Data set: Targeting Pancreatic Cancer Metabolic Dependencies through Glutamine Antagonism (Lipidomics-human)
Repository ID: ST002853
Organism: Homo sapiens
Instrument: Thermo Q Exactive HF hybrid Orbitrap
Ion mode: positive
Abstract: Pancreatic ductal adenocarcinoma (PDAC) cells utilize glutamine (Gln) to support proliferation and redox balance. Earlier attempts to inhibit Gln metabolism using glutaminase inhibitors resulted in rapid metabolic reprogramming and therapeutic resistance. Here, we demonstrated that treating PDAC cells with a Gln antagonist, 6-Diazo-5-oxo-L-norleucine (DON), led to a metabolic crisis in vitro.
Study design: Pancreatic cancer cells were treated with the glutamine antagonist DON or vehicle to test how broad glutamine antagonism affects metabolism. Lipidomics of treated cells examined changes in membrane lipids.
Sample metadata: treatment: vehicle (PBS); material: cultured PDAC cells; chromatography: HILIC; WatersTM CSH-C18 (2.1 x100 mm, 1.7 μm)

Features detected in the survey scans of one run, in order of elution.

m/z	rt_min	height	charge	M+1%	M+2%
77.7732	6.94	8.0e4	-	-	-
121.5286	6.94	7.5e4	-	-	-
132.0810	6.94	4.2e4	-	-	-
104.0622	6.94	3.8e4	-	-	-
168.0655	6.94	2.7e4	-	-	-
143.0396	6.94	2.7e4	-	-	-
110.0734	6.94	2.6e4	-	-	-
121.4567	6.94	2.6e4	-	-	-
401.1198	6.94	2.5e4	-	-	-
121.5271	6.94	2.3e4	-	-	-
121.5172	6.94	2.2e4	-	-	-
93.4733	6.94	2.1e4	-	-	-
120.0522	6.94	2.0e4	-	-	-
260.1237	6.94	1.9e4	-	-	-
121.5061	6.96	1.4e5	-	-	-
77.7607	6.96	9.5e4	-	-	-
102.0554	6.96	6.6e4	-	-	-
178.1179	6.96	5.0e4	-	-	-
121.4399	6.96	4.3e4	-	-	-
215.0942	6.96	4.0e4	-	-	-
103.0740	6.96	3.7e4	-	-	-
150.0633	6.96	3.6e4	-	-	-
214.1799	6.96	3.6e4	-	-	-
105.0743	6.96	3.3e4	-	-	-
137.0809	6.96	2.8e4	-	-	-
96.0449	6.96	2.7e4	-	-	-
421.1368	6.96	2.7e4	-	-	-
120.0971	6.96	2.6e4	-	-	-
199.1804	6.96	2.5e4	-	-	-
231.1433	6.96	2.3e4	-	-	-
370.1146	6.96	2.2e4	-	-	-
139.1228	6.96	2.2e4	-	-	-
77.7351	6.96	2.0e4	-	-	-
77.7385	6.98	1.1e5	-	-	-
121.4834	6.98	5.2e4	-	-	-
344.2274	6.98	3.3e4	-	-	-
228.2317	6.98	3.1e4	-	-	-
148.0604	7.00	9.3e4	-	-	-
124.0413	7.00	8.1e4	-	-	-
344.5807	7.00	4.6e4	-	-	-
121.5301	7.00	3.8e4	-	-	-
445.1636	7.00	3.8e4	-	-	-
95.0861	7.00	2.5e4	-	-	-
267.9917	7.00	2.3e4	-	-	-
285.0519	7.00	2.1e4	-	-	-
142.1227	7.00	2.0e4	-	-	-
212.1519	7.02	9.5e4	-	-	-
83.0610	7.02	7.5e4	-	-	-
244.0254	7.02	5.2e4	-	-	-
282.2171	7.02	4.4e4	-	-	-
688.1547	7.02	4.4e4	-	-	-
159.0278	7.02	3.9e4	-	-	-
269.0741	7.02	2.5e4	-	-	-
485.7712	7.02	2.3e4	-	-	-
106.0524	7.02	2.2e4	-	-	-
186.0761	7.02	2.1e4	-	-	-
156.0769	7.02	2.1e4	-	-	-
121.9663	7.02	2.0e4	-	-	-
389.2021	7.04	2.4e4	-	-	-
284.3307	7.04	2.0e4	-	-	-
110.0716	7.06	8.7e4	-	-	-
121.4633	7.06	5.5e4	-	-	-
144.9506	7.06	3.9e4	-	-	-
485.9515	7.06	3.5e4	-	-	-
122.0715	7.06	2.4e4	-	-	-
203.1027	7.06	2.3e4	-	-	-
177.1123	7.06	2.0e4	-	-	-
174.0761	7.10	9.0e4	-	-	-
201.0869	7.10	4.1e4	-	-	-
262.1644	7.10	3.5e4	-	-	-
139.0495	7.10	2.0e4	-	-	-
83.0611	7.12	6.2e4	-	-	-
213.1232	7.12	3.9e4	-	-	-
158.0813	7.12	3.9e4	-	-	-
202.9215	7.12	3.0e4	-	-	-
144.9276	7.12	2.4e4	-	-	-
197.0085	7.12	2.4e4	-	-	-
178.0862	7.15	8.9e4	-	-	-
120.0580	7.15	5.3e4	-	-	-
225.9478	7.15	2.3e4	-	-	-
166.0480	7.17	4.7e4	-	-	-
162.9291	7.17	4.3e4	-	-	-
183.0877	7.17	2.8e4	-	-	-
122.0065	7.17	2.5e4	-	-	-
141.0509	7.19	6.5e4	-	-	-
137.9839	7.19	5.0e4	-	-	-
96.9578	7.19	4.4e4	-	-	-
171.9594	7.19	2.6e4	-	-	-
132.1289	7.19	2.0e4	-	-	-
77.7608	7.26	2.8e4	-	-	-
183.1129	7.28	1.1e5	-	-	-
188.1282	7.28	6.5e4	-	-	-
132.0740	7.28	6.0e4	-	-	-
251.0677	7.28	3.9e4	-	-	-
422.1367	7.35	8.9e4	1	26	-
77.7620	7.35	6.1e4	-	-	-
77.7280	7.35	4.3e4	-	-	-
77.7730	7.35	4.3e4	-	-	-
217.0681	7.35	3.3e4	-	-	-
364.1509	7.35	2.2e4	-	-	-
319.0545	7.35	2.1e4	-	-	-
94.0657	7.37	1.4e5	-	-	-
86.0831	7.37	1.4e5	-	-	-
240.2068	7.37	1.2e5	-	-	-
212.1507	7.37	1.0e5	-	-	-
219.0975	7.37	9.5e4	-	-	-
212.0407	7.37	8.1e4	-	-	-
139.0903	7.37	8.0e4	-	-	-
221.0919	7.37	6.2e4	-	-	-
136.0757	7.37	4.8e4	-	-	-
92.0953	7.37	3.9e4	-	-	-
259.0304	7.37	3.0e4	-	-	-
296.0528	7.37	2.6e4	-	-	-
349.1865	7.37	2.4e4	-	-	-
140.9972	7.37	2.1e4	-	-	-
132.0859	7.37	2.1e4	-	-	-
132.4628	7.37	1.9e4	-	-	-
139.1485	7.40	1.2e5	-	-	-
121.4642	7.40	7.5e4	-	-	-
107.9671	7.40	7.3e4	-	-	-
92.1267	7.40	5.2e4	-	-	-
259.1781	7.40	4.2e4	-	-	-
133.1328	7.40	3.3e4	-	-	-
130.0241	7.40	2.5e4	-	-	-
110.0560	7.40	2.0e4	-	-	-
91.1075	7.42	1.2e5	-	-	-
297.0590	7.42	9.5e4	-	-	-
133.0990	7.42	9.3e4	-	-	-
121.5096	7.42	8.7e4	-	-	-
130.0762	7.42	7.2e4	-	-	-
154.0839	7.42	5.4e4	-	-	-
77.7743	7.42	4.9e4	-	-	-
77.7292	7.42	4.6e4	-	-	-
370.2329	7.42	3.9e4	-	-	-
362.0510	7.42	3.7e4	-	-	-
274.0702	7.42	3.1e4	-	-	-
325.1094	7.42	2.8e4	-	-	-
207.9694	7.42	2.7e4	-	-	-
231.0736	7.42	2.7e4	-	-	-
169.0720	7.42	2.2e4	-	-	-
133.0766	7.42	2.2e4	-	-	-
121.4646	7.44	9.5e4	-	-	-
77.7403	7.44	7.2e4	-	-	-
198.0874	7.44	6.3e4	-	-	-
121.4869	7.44	5.9e4	-	-	-
340.1172	7.44	4.7e4	-	-	-
225.0294	7.44	3.6e4	-	-	-
121.4971	7.44	2.4e4	-	-	-
223.0820	7.44	2.3e4	-	-	-
86.1117	7.46	1.4e5	1	8	-
134.1062	7.46	1.3e5	-	-	-
192.0655	7.46	9.2e4	-	-	-
92.0948	7.46	6.0e4	-	-	-
77.7631	7.46	5.9e4	-	-	-
183.1857	7.46	5.1e4	-	-	-
260.1002	7.46	4.8e4	-	-	-
146.0601	7.46	3.3e4	-	-	-
124.0438	7.46	2.6e4	-	-	-
168.0253	7.46	2.3e4	-	-	-
326.1919	7.46	2.2e4	-	-	-
130.0232	7.49	1.2e5	-	-	-
77.7392	7.49	8.2e4	-	-	-
184.0030	7.49	7.7e4	-	-	-
121.4625	7.49	6.8e4	-	-	-
121.4847	7.49	6.7e4	-	-	-
259.0280	7.49	5.0e4	-	-	-
77.7274	7.49	4.9e4	-	-	-
260.0872	7.49	4.5e4	-	-	-
210.0792	7.49	3.0e4	-	-	-
224.0665	7.49	3.0e4	-	-	-
430.1851	7.49	2.8e4	-	-	-
110.0147	7.49	2.5e4	-	-	-
170.0924	7.49	2.3e4	-	-	-
241.2101	7.49	2.3e4	-	-	-
275.0980	7.49	2.3e4	-	-	-
131.7708	7.49	2.2e4	-	-	-
414.2074	7.49	2.2e4	-	-	-
187.1079	7.49	2.1e4	-	-	-
226.1070	7.49	2.0e4	-	-	-
440.1474	7.51	1.5e5	1	21	-
121.4880	7.51	6.5e4	-	-	-
77.7748	7.51	5.1e4	-	-	-
152.0318	7.51	3.6e4	-	-	-
241.0929	7.51	3.3e4	-	-	-
152.0452	7.51	3.0e4	-	-	-
173.1286	7.51	2.8e4	-	-	-
308.0902	7.51	2.2e4	-	-	-
370.3304	7.51	2.1e4	-	-	-
144.1020	7.53	6.7e4	-	-	-
77.7635	7.53	5.8e4	-	-	-
135.1016	7.53	3.1e4	-	-	-
485.7783	7.53	2.3e4	-	-	-
549.1655	7.53	2.2e4	-	-	-
120.0446	7.53	2.0e4	-	-	-
77.7280	7.55	4.9e4	-	-	-
89.0554	7.55	3.4e4	-	-	-
258.9910	7.55	2.1e4	-	-	-
77.7727	7.57	4.6e4	-	-	-
77.7617	7.59	6.4e4	-	-	-
166.0975	7.59	6.2e4	-	-	-
216.0979	7.59	5.0e4	1	23	-
174.0138	7.59	4.7e4	-	-	-
121.5287	7.59	3.5e4	-	-	-
165.1135	7.59	3.4e4	-	-	-
164.0703	7.59	3.2e4	-	-	-
209.0230	7.59	3.0e4	-	-	-
84.0312	7.59	2.4e4	-	-	-
137.0174	7.61	9.9e4	-	-	-
152.0567	7.61	5.7e4	-	-	-
121.4402	7.61	4.2e4	-	-	-
198.1236	7.61	2.6e4	-	-	-
249.0155	7.61	2.6e4	-	-	-
144.9513	7.61	2.4e4	-	-	-
244.1904	7.61	2.2e4	-	-	-
198.0635	7.61	2.2e4	-	-	-
225.9478	7.61	2.0e4	-	-	-
129.1049	7.63	1.6e5	-	-	-
98.0717	7.63	1.0e5	-	-	-
138.0429	7.63	9.6e4	-	-	-
123.0554	7.63	8.3e4	-	-	-
168.0689	7.63	7.4e4	-	-	-
77.7613	7.63	6.6e4	-	-	-
73.0768	7.63	5.7e4	-	-	-
186.1125	7.63	3.4e4	-	-	-
84.0563	7.63	3.2e4	-	-	-
130.9665	7.63	3.2e4	-	-	-
194.1022	7.63	3.0e4	-	-	-
100.0397	7.63	2.5e4	-	-	-
237.0867	7.63	2.5e4	-	-	-
172.1332	7.63	2.3e4	-	-	-
127.0868	7.63	2.2e4	-	-	-
156.0768	7.63	2.1e4	-	-	-
175.0713	7.63	2.1e4	-	-	-
143.0815	7.63	2.1e4	-	-	-
212.1515	7.65	1.1e5	-	-	-
141.0658	7.65	7.8e4	-	-	-
145.0496	7.65	7.3e4	-	-	-
292.0666	7.65	2.7e4	-	-	-
162.9290	7.65	2.2e4	-	-	-
159.0277	7.68	8.5e4	-	-	-
116.0709	7.68	8.3e4	-	-	-
332.0957	7.68	5.5e4	-	-	-
121.5059	7.68	4.9e4	-	-	-
314.1450	7.68	4.6e4	-	-	-
502.1566	7.68	3.4e4	-	-	-
214.1799	7.68	2.1e4	-	-	-
208.0637	7.70	1.1e5	-	-	-
204.1742	7.70	1.0e5	1	18	-
124.0413	7.70	7.6e4	-	-	-
559.1494	7.70	5.8e4	-	-	-
300.1198	7.70	3.5e4	-	-	-
109.1015	7.70	2.8e4	-	-	-
227.1748	7.70	2.7e4	-	-	-
119.0354	7.70	2.0e4	-	-	-
171.9593	7.70	1.9e4	-	-	-
137.0742	7.72	8.6e4	-	-	-
130.0864	7.72	6.5e4	-	-	-
168.0899	7.72	2.4e4	-	-	-
486.1222	7.72	2.3e4	-	-	-
123.0919	7.72	2.0e4	-	-	-
77.7393	7.74	7.8e4	-	-	-
77.7617	7.74	6.9e4	-	-	-
77.7277	7.74	3.9e4	-	-	-
117.1025	7.76	3.0e4	-	-	-
211.0688	7.76	2.8e4	-	-	-
235.0901	7.76	2.5e4	-	-	-
216.0583	7.76	2.2e4	-	-	-
252.1015	7.78	1.6e5	1	11	-
212.0389	7.78	1.3e5	-	-	-
77.7398	7.78	8.4e4	-	-	-
77.7622	7.78	8.2e4	-	-	-
276.0678	7.78	4.5e4	-	-	-
197.1647	7.78	4.4e4	-	-	-
172.0602	7.78	4.4e4	-	-	-
326.1917	7.78	3.3e4	-	-	-
293.0738	7.78	2.5e4	-	-	-
77.7504	7.78	2.4e4	-	-	-
121.5083	7.81	9.6e4	-	-	-
132.0764	7.81	8.4e4	-	-	-
121.4861	7.81	8.3e4	-	-	-
155.1543	7.81	6.9e4	-	-	-
150.0578	7.81	6.4e4	-	-	-
194.1024	7.81	5.4e4	-	-	-
77.7738	7.81	5.2e4	-	-	-
364.1510	7.81	4.4e4	-	-	-
325.1094	7.81	4.1e4	-	-	-
349.1861	7.81	3.3e4	-	-	-
77.7668	7.81	2.9e4	-	-	-
121.4977	7.81	2.1e4	-	-	-
176.0657	7.83	1.2e5	-	-	-
121.4652	7.83	9.8e4	-	-	-
342.1693	7.83	9.7e4	-	-	-
236.1240	7.83	8.8e4	-	-	-
121.4876	7.83	6.3e4	-	-	-
121.4423	7.83	5.9e4	-	-	-
121.5311	7.83	4.8e4	-	-	-
293.1278	7.83	3.7e4	-	-	-
257.0739	7.83	3.6e4	-	-	-
347.0915	7.83	2.7e4	-	-	-
485.7776	7.83	2.5e4	-	-	-
601.3331	7.83	2.4e4	-	-	-
349.0880	7.83	2.3e4	-	-	-
243.1414	7.83	2.3e4	-	-	-
121.4671	7.83	2.1e4	-	-	-
212.1643	7.83	2.0e4	-	-	-
235.0414	7.83	2.0e4	-	-	-
121.5181	7.83	2.0e4	-	-	-
133.0990	7.85	1.2e5	-	-	-
121.5093	7.85	1.1e5	-	-	-
77.7622	7.85	9.3e4	-	-	-
74.0874	7.85	7.7e4	-	-	-
485.9532	7.85	5.9e4	-	-	-
77.7742	7.85	5.8e4	-	-	-
432.2369	7.85	4.6e4	-	-	-
172.0606	7.85	4.0e4	-	-	-
370.2328	7.85	4.0e4	-	-	-
416.2595	7.85	3.3e4	-	-	-
278.6120	7.85	3.1e4	-	-	-
301.1429	7.85	3.1e4	-	-	-
278.0653	7.85	2.9e4	-	-	-
486.1277	7.85	2.9e4	-	-	-
218.0480	7.85	2.6e4	-	-	-
129.1050	7.85	2.5e4	-	-	-
115.0869	7.85	2.3e4	-	-	-
327.1065	7.85	2.3e4	-	-	-
82.0524	7.85	2.2e4	-	-	-
280.0633	7.85	1.9e4	-	-	-
212.1498	7.87	1.2e5	-	-	-
80.0502	7.87	1.2e5	-	-	-
77.7397	7.87	9.5e4	-	-	-
180.0445	7.87	9.0e4	-	-	-
77.7610	7.87	7.3e4	-	-	-
103.9558	7.87	6.2e4	-	-	-
112.0218	7.87	5.4e4	-	-	-
130.0324	7.87	4.9e4	-	-	-
131.7423	7.87	4.7e4	-	-	-
132.4631	7.87	3.9e4	-	-	-
259.1186	7.87	3.7e4	-	-	-
140.0680	7.87	3.0e4	-	-	-
131.7707	7.87	2.9e4	-	-	-
136.0217	7.87	2.8e4	-	-	-
121.4196	7.87	2.7e4	-	-	-
132.4345	7.87	2.6e4	-	-	-
371.1681	7.87	2.5e4	-	-	-
329.1419	7.87	2.3e4	-	-	-
97.0653	7.87	2.2e4	-	-	-
456.2035	7.87	2.2e4	-	-	-
139.0501	7.89	1.3e5	-	-	-
121.5064	7.89	1.2e5	-	-	-
121.4630	7.89	1.1e5	-	-	-
79.0424	7.89	8.5e4	-	-	-
77.7727	7.89	6.6e4	-	-	-
154.0839	7.89	5.9e4	-	-	-
121.5286	7.89	5.9e4	-	-	-
121.4405	7.89	5.3e4	-	-	-
251.0675	7.89	4.8e4	-	-	-
115.0756	7.89	4.4e4	-	-	-
196.0439	7.89	3.4e4	-	-	-
77.7159	7.89	3.2e4	-	-	-
485.7666	7.89	2.8e4	-	-	-
162.0340	7.89	2.5e4	-	-	-
124.9560	7.89	2.4e4	-	-	-
105.0743	7.89	2.4e4	-	-	-
236.0584	7.89	2.1e4	-	-	-
211.0750	7.89	2.1e4	-	-	-
104.0532	7.91	1.2e5	-	-	-
118.1102	7.91	9.0e4	-	-	-
139.1494	7.91	8.6e4	-	-	-
92.0952	7.91	7.5e4	-	-	-
271.0892	7.91	5.1e4	-	-	-
216.0297	7.91	4.7e4	-	-	-
132.0831	7.91	3.2e4	-	-	-
183.0830	7.91	2.5e4	-	-	-
77.7426	7.91	2.4e4	-	-	-
349.6965	7.91	1.9e4	-	-	-
127.0728	7.93	1.0e5	-	-	-
151.0618	7.93	1.0e5	-	-	-
77.7623	7.93	8.9e4	-	-	-
248.1488	7.93	7.5e4	-	-	-
121.4633	7.93	7.2e4	-	-	-
77.7284	7.93	6.2e4	-	-	-
198.0550	7.93	6.0e4	-	-	-
89.0731	7.93	4.2e4	-	-	-
149.0639	7.93	3.5e4	-	-	-
280.1384	7.93	3.2e4	-	-	-
339.0580	7.93	2.9e4	-	-	-
77.7676	7.93	2.3e4	-	-	-
204.0868	7.93	2.2e4	-	-	-
118.0641	7.96	6.1e4	-	-	-
77.7721	7.96	5.8e4	-	-	-
77.7617	7.98	6.2e4	-	-	-
121.5300	7.98	4.8e4	-	-	-
121.4195	7.98	1.9e4	-	-	-
121.4843	8.00	7.5e4	-	-	-
77.7388	8.00	7.2e4	-	-	-
192.0243	8.00	4.8e4	-	-	-
170.0423	8.00	3.5e4	-	-	-
445.1642	8.00	2.9e4	-	-	-
82.0658	8.00	2.1e4	-	-	-
83.0611	8.02	8.5e4	-	-	-
